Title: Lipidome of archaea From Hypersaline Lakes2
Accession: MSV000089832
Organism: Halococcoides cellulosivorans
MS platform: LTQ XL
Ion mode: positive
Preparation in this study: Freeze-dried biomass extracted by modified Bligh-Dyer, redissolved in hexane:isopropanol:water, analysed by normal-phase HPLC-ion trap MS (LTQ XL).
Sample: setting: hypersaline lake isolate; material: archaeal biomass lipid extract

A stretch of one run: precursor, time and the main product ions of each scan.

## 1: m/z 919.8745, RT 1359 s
425.4414, 261; 519.5807, 349; 521.5989, 238; 561.7076, 351; 587.8447, 306; 589.5073, 345; 627.6615, 225; 630.0927, 271; 657.8004, 245; 669.8155, 223; 683.7012, 347; 699.6659, 264; 820.0126, 339; 821.0009, 328; 821.9385, 1000; 823.8985, 257; 837.8342, 260; 917.9141, 542

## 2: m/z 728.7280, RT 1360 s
177.2197, 26; 221.1828, 26; 265.2242, 33; 309.3209, 34; 339.3050, 32; 353.3418, 22; 383.2578, 33; 459.3270, 73; 621.5896, 22; 665.5850, 26; 709.5372, 1000; 710.6265, 428; 711.5477, 366; 712.6650, 135

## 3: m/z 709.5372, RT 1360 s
177.2078, 355; 221.1243, 206; 265.2482, 257; 309.2923, 292; 339.3022, 351; 340.3033, 97; 353.3615, 193; 383.2636, 339; 415.3855, 110; 441.3004, 96; 459.3374, 1000; 460.4170, 136; 577.4622, 103; 603.3804, 108; 621.5440, 391; 622.6884, 122; 665.5922, 399; 666.6950, 153

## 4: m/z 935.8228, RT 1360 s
357.2285, 48; 385.4463, 52; 409.3082, 40; 425.4386, 43; 453.3884, 51; 517.5600, 39; 587.7599, 41; 613.6367, 40; 671.8927, 38; 767.6957, 42; 818.9583, 50; 819.8817, 86; 821.8494, 49; 835.7944, 90; 836.7516, 47; 917.8357, 1000; 918.7857, 470; 919.8474, 137

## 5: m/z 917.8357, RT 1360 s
355.3757, 263; 421.4214, 252; 559.7392, 320; 575.6479, 295; 589.8414, 238; 613.7091, 243; 627.7455, 270; 641.8953, 276; 655.8481, 274; 681.9714, 271; 723.7709, 291; 794.1858, 501; 795.3624, 329; 807.6362, 260; 819.9477, 1000; 821.0681, 418; 822.0674, 256; 835.8771, 500

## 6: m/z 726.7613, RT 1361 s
177.1510, 22; 265.1635, 29; 309.2198, 27; 339.3547, 26; 353.3183, 21; 383.3133, 30; 459.3748, 65; 709.5388, 1000; 710.5579, 331; 711.5812, 115

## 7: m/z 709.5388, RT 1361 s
177.1240, 315; 221.1152, 201; 265.2461, 292; 309.1646, 264; 339.3112, 406; 353.2188, 332; 371.3441, 130; 383.3429, 381; 397.2650, 112; 459.3516, 1000; 460.3763, 182; 489.4914, 113; 577.5528, 150; 603.4092, 124; 621.5533, 359; 622.6502, 122; 665.5523, 312; 666.6528, 105

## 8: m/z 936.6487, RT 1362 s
217.2627, 41; 357.3132, 44; 385.3574, 59; 397.2415, 40; 425.4274, 59; 453.5262, 52; 521.4948, 55; 533.5632, 38; 589.5637, 59; 615.6595, 38; 629.5609, 43; 657.6645, 56; 725.7875, 51; 821.8860, 40; 837.8065, 43; 917.8111, 440; 918.8228, 312; 919.8132, 1000

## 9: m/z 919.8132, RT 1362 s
423.4953, 394; 465.3879, 580; 519.5630, 379; 535.5667, 350; 575.6248, 540; 587.6163, 369; 629.7374, 372; 657.7778, 373; 671.6553, 443; 699.7430, 551; 725.6727, 336; 819.9987, 464; 821.0928, 370; 822.0016, 1000; 823.9025, 344; 836.7487, 347; 838.0244, 520; 917.8923, 783

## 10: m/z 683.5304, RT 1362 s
177.1703, 425; 221.0932, 287; 265.1175, 334; 267.2874, 116; 309.1573, 273; 313.3498, 588; 353.2568, 206; 357.3079, 779; 358.3111, 116; 371.4094, 112; 397.2990, 145; 415.3541, 120; 459.3229, 1000; 460.4590, 105; 463.5248, 99; 551.5770, 115; 595.5073, 449; 639.5390, 417

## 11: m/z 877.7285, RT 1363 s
211.1040, 284; 337.4036, 114; 357.3341, 262; 373.2747, 171; 443.4138, 644; 509.5494, 176; 527.4336, 293; 528.5577, 101; 579.6760, 124; 597.5579, 512; 598.4521, 126; 723.5737, 1000; 724.7263, 358; 803.7117, 685; 804.7440, 293; 859.7474, 299; 860.7669, 111; 875.8140, 312

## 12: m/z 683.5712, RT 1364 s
161.1366, 81; 177.1372, 350; 221.1865, 227; 265.1920, 264; 269.2421, 102; 309.2213, 306; 313.3124, 481; 353.2351, 201; 357.2967, 457; 371.3141, 87; 397.2143, 96; 459.3532, 1000; 460.4083, 121; 551.5060, 111; 595.4680, 359; 596.6088, 119; 639.5678, 313; 640.5438, 85
